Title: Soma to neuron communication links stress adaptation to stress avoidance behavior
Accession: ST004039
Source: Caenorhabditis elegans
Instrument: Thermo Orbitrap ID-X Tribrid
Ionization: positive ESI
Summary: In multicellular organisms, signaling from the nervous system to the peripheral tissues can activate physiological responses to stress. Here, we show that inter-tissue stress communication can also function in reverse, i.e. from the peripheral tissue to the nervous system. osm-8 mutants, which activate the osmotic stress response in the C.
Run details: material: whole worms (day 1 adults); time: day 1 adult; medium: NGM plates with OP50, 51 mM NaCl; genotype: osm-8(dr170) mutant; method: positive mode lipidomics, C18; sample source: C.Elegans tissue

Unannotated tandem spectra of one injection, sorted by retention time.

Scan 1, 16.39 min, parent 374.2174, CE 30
peak_mz   height
54.596    360
59.060    325
68.405    415
70.622    315
74.449    348
84.812    324
85.057    339
88.112    999
106.621   291
157.746   308

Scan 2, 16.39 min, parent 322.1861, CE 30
peak_mz   height
72.065    999
111.081   951

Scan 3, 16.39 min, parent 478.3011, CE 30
peak_mz   height
59.060    66
88.112    999
97.065    57
99.043    56

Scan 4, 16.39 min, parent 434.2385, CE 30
peak_mz   height
59.060    428
74.096    360
88.112    999
94.113    346
221.917   331
228.151   276
381.449   302

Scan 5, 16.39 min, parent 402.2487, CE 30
peak_mz   height
56.824    380
67.812    364
88.112    999
102.128   838
230.373   369
279.503   452
347.726   407

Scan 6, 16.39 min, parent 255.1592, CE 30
peak_mz   height
58.117    859
61.637    839
101.665   800
164.719   794
223.413   999

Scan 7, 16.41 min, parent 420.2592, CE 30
peak_mz   height
57.905    687
59.061    999
60.081    842
85.902    697
97.901    772
161.012   717
231.152   704

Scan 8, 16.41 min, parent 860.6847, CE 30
peak_mz   height
184.073   999
272.106   81
410.211   67
802.636   141

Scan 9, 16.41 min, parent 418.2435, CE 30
peak_mz   height
57.040    296
59.060    391
74.096    301
88.112    999
109.918   293
199.200   279
375.768   332

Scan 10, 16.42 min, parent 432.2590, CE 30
peak_mz   height
51.848    160
56.644    208
71.713    183
78.687    153
88.112    999
159.066   198

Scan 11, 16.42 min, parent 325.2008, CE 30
peak_mz   height
56.076    964
57.366    857
57.844    917
59.019    857
59.654    914
63.870    856
118.306   919
178.040   882
199.751   999

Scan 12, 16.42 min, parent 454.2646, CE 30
peak_mz   height
50.102    629
54.614    646
88.112    999
92.478    751
99.804    604
116.151   743
371.510   682

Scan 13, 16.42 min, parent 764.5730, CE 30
peak_mz   height
92.723    70
96.262    84
102.127   999
660.585   105

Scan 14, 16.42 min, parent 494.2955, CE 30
peak_mz   height
56.738    791
87.596    863
88.112    999
102.127   880
125.504   785
412.918   848

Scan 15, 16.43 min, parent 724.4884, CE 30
peak_mz   height
94.021    192
169.826   174
231.012   163
511.241   999
567.298   178
582.185   220
602.868   190

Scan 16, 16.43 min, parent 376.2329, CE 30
peak_mz   height
73.851    422
88.112    999
139.452   380
295.438   370
329.926   416

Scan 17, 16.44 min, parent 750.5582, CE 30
peak_mz   height
81.014    30
88.112    999
92.694    30
179.423   28

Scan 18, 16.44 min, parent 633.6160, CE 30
peak_mz   height
78.111    917
104.258   925
187.296   999
193.596   815
297.772   907

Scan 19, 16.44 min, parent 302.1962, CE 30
peak_mz   height
144.798   999

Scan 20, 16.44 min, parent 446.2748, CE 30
peak_mz   height
73.250    184
88.112    999
102.128   430
206.734   239
251.818   208

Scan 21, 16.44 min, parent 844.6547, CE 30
peak_mz   height
307.300   229
339.289   999
365.353   227
392.293   183
426.397   177
676.834   200

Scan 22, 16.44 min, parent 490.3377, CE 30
peak_mz   height
59.168    191
79.833    206
88.112    999
124.079   220
201.349   219

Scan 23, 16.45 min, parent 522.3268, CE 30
peak_mz   height
67.582    564
88.112    999
102.127   591
332.739   576

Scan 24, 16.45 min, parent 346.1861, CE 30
peak_mz   height
83.886    508
88.112    999
149.012   516
282.686   634

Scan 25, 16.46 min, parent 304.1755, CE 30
peak_mz   height
74.397    999
101.768   851
103.411   888
118.660   817
140.720   994
182.535   784
210.118   800
237.484   779
287.077   799
292.394   812

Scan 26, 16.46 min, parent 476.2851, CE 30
peak_mz   height
59.060    575
74.096    455
88.112    999
163.112   381
242.269   347

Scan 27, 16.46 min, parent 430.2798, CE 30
peak_mz   height
59.060    310
59.580    194
88.112    999
102.128   308
356.496   213

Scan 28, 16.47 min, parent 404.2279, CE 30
peak_mz   height
77.993    203
79.044    192
88.112    999
150.071   176
328.882   208

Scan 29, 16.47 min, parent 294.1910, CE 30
peak_mz   height
50.894    637
73.673    720
78.838    651
89.649    738
93.516    999
147.374   744
163.269   707
179.412   859
202.209   718
243.032   718

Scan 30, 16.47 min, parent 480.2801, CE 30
peak_mz   height
59.060    490
88.112    999
110.916   291
180.050   282
189.954   259

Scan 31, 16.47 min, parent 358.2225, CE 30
peak_mz   height
53.628    240
88.112    999
102.127   283
150.511   274
160.505   247
184.088   309
251.324   243

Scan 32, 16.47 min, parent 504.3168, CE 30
peak_mz   height
88.112    999
318.313   232
448.160   239

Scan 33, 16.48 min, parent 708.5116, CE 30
peak_mz   height
189.064   73
439.203   110
495.265   999
495.347   106
496.276   91
516.743   72
551.330   959
552.332   108
607.391   930
663.456   399

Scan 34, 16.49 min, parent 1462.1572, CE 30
peak_mz   height
153.775   760
603.567   999
634.412   978
1145.253  873

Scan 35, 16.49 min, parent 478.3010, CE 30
peak_mz   height
53.872    33
59.060    45
68.533    32
84.284    35
88.112    999
196.412   41
346.594   34
459.383   34

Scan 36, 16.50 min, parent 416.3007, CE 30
peak_mz   height
88.112    999
129.300   223
143.666   253
162.772   207
267.485   195

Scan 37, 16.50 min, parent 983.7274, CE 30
peak_mz   height
268.261   430
666.644   999
819.385   338
980.974   311

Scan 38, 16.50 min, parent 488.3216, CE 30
peak_mz   height
75.981    283
82.948    274
88.112    999
102.127   345
370.361   316

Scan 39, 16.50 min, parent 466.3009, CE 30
peak_mz   height
63.461    569
88.112    999
89.486    586
201.505   567
224.571   512

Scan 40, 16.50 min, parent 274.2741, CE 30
peak_mz   height
81.061    145
113.060   211
193.122   177
274.272   999

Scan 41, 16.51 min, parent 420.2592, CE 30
peak_mz   height
59.060    999
88.112    588
114.047   513
345.947   542

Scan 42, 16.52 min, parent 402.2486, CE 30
peak_mz   height
53.015    272
88.112    999
102.128   587
125.831   295

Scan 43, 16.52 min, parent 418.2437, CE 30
peak_mz   height
74.096    394
88.112    999
102.127   286
349.345   279
364.167   260

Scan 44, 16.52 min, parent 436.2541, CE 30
peak_mz   height
71.085    141
83.898    53
131.092   54
149.023   999
167.035   165
234.103   54
266.970   55
295.896   56
305.680   62
409.157   62

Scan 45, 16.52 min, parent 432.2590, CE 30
peak_mz   height
60.080    200
88.112    999
213.048   156
355.281   219

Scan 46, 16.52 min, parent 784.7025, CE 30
peak_mz   height
102.127   999
106.050   68
184.074   97
562.752   66

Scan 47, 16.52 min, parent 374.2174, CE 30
peak_mz   height
52.936    307
74.096    387
88.112    999
118.122   325
333.002   337

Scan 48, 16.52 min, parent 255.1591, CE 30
peak_mz   height
57.719    808
94.224    806
109.102   958
128.409   999

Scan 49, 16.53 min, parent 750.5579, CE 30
peak_mz   height
82.986    36
88.112    999
112.454   35
158.723   36
266.575   42
322.887   36

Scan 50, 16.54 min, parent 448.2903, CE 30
peak_mz   height
56.815    143
58.255    143
59.060    162
88.112    999
208.721   149

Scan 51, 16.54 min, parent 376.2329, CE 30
peak_mz   height
85.054    459
88.112    999
115.028   463
181.052   545
232.856   481
265.251   432
290.009   466

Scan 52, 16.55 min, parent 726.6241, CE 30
peak_mz   height
84.481    827
113.060   999
164.445   860
313.288   907

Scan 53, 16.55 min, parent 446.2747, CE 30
peak_mz   height
88.112    999
89.121    480
132.959   389
245.286   419

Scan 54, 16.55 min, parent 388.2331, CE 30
peak_mz   height
88.112    999
160.916   289
166.925   301
239.947   368

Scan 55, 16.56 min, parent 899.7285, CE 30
peak_mz   height
113.060   760
116.035   999
147.137   345
176.055   988
593.140   324

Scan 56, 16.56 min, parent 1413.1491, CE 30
peak_mz   height
306.067   168
339.290   999
392.293   203
689.540   199

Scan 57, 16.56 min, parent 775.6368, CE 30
peak_mz   height
86.096    22
184.073   999

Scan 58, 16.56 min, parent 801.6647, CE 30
peak_mz   height
84.093    32
86.096    37
125.000   32
184.073   999
185.077   47
238.253   33
250.253   134
251.257   63
603.586   59
733.625   32

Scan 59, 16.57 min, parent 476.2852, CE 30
peak_mz   height
59.060    740
88.112    999
197.151   708
302.013   637
393.808   613

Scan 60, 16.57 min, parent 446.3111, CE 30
peak_mz   height
59.060    325
88.112    999
104.059   309
119.854   328
417.242   314

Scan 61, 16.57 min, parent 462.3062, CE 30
peak_mz   height
52.484    568
76.371    621
88.112    999
102.129   523
286.258   592

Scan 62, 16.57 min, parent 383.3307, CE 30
peak_mz   height
115.590   158
166.249   142
209.902   186
286.361   159
383.332   999

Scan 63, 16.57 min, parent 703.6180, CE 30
peak_mz   height
113.060   279
133.086   250
313.273   999
392.294   269

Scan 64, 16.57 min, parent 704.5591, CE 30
peak_mz   height
95.085    101
133.086   54
168.830   65
313.274   999
392.294   225
427.118   57
694.880   56

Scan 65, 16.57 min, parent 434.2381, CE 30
peak_mz   height
59.060    688
68.019    695
88.112    999
155.835   760
316.378   726
366.084   830

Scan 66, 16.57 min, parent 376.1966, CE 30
peak_mz   height
58.717    761
64.160    701
66.270    811
72.978    723
88.112    828
99.044    999
168.247   745

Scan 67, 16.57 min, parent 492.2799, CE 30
peak_mz   height
59.060    277
61.342    213
75.566    232
88.112    518
95.227    207
102.128   999
102.647   221
134.462   242
143.508   315
179.657   253

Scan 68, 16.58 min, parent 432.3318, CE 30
peak_mz   height
88.112    999
159.065   420
218.744   338
290.934   346
296.170   287
297.138   288
386.993   291

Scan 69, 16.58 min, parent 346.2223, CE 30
peak_mz   height
59.060    999
102.965   742
166.322   830

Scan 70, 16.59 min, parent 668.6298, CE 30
peak_mz   height
92.907    867
104.129   872
162.991   989
253.941   959
637.497   999

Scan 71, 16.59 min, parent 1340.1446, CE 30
peak_mz   height
173.915   188
218.236   200
339.290   999
392.290   296
564.872   199
730.442   221

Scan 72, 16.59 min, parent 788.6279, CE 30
peak_mz   height
86.096    29
184.052   39
184.073   999
185.076   100
195.122   20
339.290   77
392.293   26
608.594   29

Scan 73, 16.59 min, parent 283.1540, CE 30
peak_mz   height
57.320    999
74.822    722
94.486    970
94.861    768
132.500   833
145.417   894

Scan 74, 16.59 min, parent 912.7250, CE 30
peak_mz   height
219.972   925
738.437   999

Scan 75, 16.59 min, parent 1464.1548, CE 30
peak_mz   height
339.289   841
340.293   999
341.297   477
342.301   139
392.293   231
393.297   205
394.300   162
861.217   110
964.870   105
1170.083  126

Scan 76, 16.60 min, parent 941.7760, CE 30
peak_mz   height
101.979   796
210.108   750
253.311   750
758.734   999

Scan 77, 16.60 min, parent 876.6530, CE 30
peak_mz   height
177.332   64
280.576   53
296.403   56
303.512   56
876.650   999

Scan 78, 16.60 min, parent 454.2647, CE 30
peak_mz   height
57.216    687
62.601    738
66.699    746
68.784    663
88.112    999
180.925   758
428.743   613

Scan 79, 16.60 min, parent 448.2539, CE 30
peak_mz   height
59.060    215
62.882    147
88.112    999
119.445   164
157.672   175

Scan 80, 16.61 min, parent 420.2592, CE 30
peak_mz   height
54.204    827
79.656    808
88.113    992
99.044    999
109.182   683
156.516   686
315.039   765

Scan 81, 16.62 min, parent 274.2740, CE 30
peak_mz   height
74.945    129
113.059   175
193.122   155
193.871   140
239.128   242
262.165   110
274.274   999

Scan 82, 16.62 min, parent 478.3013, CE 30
peak_mz   height
59.060    66
59.273    39
63.635    38
85.788    37
86.926    39
88.112    999
142.781   47

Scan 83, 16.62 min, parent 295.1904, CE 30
peak_mz   height
143.131   800
183.895   912
266.953   999

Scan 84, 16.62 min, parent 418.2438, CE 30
peak_mz   height
69.018    559
88.112    999
129.913   497
359.356   591

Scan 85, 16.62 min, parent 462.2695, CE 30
peak_mz   height
50.001    287
50.034    301
85.034    295
88.112    999
102.128   658
131.902   290

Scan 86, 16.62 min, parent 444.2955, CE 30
peak_mz   height
59.060    307
88.112    999
169.799   256
235.755   270

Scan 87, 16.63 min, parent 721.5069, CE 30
peak_mz   height
153.842   999
277.337   863
423.093   897
707.852   931

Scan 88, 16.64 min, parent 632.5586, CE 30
peak_mz   height
88.112    127
97.090    70
98.990    63
147.902   75
175.054   80
207.135   71
280.000   78
632.558   999

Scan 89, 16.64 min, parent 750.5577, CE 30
peak_mz   height
88.112    999
155.441   23
160.434   24
180.555   21
226.016   21

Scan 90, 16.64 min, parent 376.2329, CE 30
peak_mz   height
51.426    283
59.060    529
88.112    999
275.483   292
308.498   318

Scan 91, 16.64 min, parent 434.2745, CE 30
peak_mz   height
59.060    484
60.081    331
62.023    320
74.096    595
88.112    999
209.080   317
347.315   280

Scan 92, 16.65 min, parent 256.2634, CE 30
peak_mz   height
108.818   125
148.725   108
155.476   130
210.335   135
256.264   999

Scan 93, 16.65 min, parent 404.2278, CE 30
peak_mz   height
88.112    999
102.127   170
245.297   173
348.176   163

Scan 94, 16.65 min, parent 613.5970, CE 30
peak_mz   height
88.112    999
89.060    645
133.086   633
141.881   285
177.113   327
218.804   272

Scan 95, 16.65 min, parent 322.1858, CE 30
peak_mz   height
87.660    999
212.140   977

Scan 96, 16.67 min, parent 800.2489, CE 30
peak_mz   height
86.097    39
88.112    27
184.073   999
658.588   131
659.588   47

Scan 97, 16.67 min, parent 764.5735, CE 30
peak_mz   height
94.057    43
102.127   999
182.154   46
667.895   44

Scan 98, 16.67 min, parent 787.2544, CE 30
peak_mz   height
86.096    24
184.073   999
645.581   30

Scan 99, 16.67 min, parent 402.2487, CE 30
peak_mz   height
65.201    192
69.274    232
84.822    201
88.112    999
102.128   302
286.525   217

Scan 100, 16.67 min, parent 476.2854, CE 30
peak_mz   height
59.060    705
68.993    335
83.866    316
88.112    999
102.128   567
173.873   378
186.846   433

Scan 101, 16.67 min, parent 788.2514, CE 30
peak_mz   height
86.096    29
184.073   999
185.077   46

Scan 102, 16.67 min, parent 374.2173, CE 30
peak_mz   height
74.096    282
88.112    999
216.750   261
216.938   223

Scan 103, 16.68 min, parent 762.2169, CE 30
peak_mz   height
97.101    149
184.071   114
224.832   107
489.059   85
499.529   88
620.570   999
621.570   222
746.309   92

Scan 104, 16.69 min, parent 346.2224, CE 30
peak_mz   height
59.061    696
69.065    457
70.907    414
88.112    999
104.935   481
334.035   433

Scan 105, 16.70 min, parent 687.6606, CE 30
peak_mz   height
133.086   465
184.079   386
268.262   437
286.273   528
524.008   343
624.595   999

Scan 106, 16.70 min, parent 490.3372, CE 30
peak_mz   height
59.060    357
62.195    197
77.618    188
88.112    999
95.389    190
110.094   226

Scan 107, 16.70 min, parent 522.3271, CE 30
peak_mz   height
66.671    513
88.112    999
225.910   624

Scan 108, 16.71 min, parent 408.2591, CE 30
peak_mz   height
58.004    987
102.128   985
187.095   929
330.304   999

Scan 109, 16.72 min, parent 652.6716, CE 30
peak_mz   height
84.077    39
88.112    999
373.651   38

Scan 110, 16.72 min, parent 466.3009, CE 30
peak_mz   height
60.289    869
64.191    917
88.112    999
93.502    958
103.658   900
104.435   911
141.906   915

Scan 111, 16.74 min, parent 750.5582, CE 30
peak_mz   height
88.112    999
131.847   24
297.773   27
382.005   30

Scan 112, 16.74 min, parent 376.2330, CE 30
peak_mz   height
59.060    386
84.919    436
88.112    999
97.065    607
169.104   369

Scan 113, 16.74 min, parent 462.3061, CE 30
peak_mz   height
59.060    490
88.112    999
92.979    281
102.127   471
137.009   281
273.798   297

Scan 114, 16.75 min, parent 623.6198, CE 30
peak_mz   height
212.762   589
224.446   568
589.524   999

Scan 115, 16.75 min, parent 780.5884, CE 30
peak_mz   height
118.123   999
120.966   218
164.008   409
176.992   793
297.040   196
538.229   209
605.553   211
677.536   193
737.543   437
780.596   511

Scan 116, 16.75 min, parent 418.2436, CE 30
peak_mz   height
68.622    337
71.248    340
74.096    420
88.112    999
102.127   397
118.646   402

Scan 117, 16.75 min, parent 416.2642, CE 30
peak_mz   height
68.302    373
72.531    405
88.112    999
411.402   379

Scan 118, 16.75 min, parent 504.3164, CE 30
peak_mz   height
59.060    602
85.042    317
88.112    999
99.043    317
110.051   300
112.882   283
233.082   308
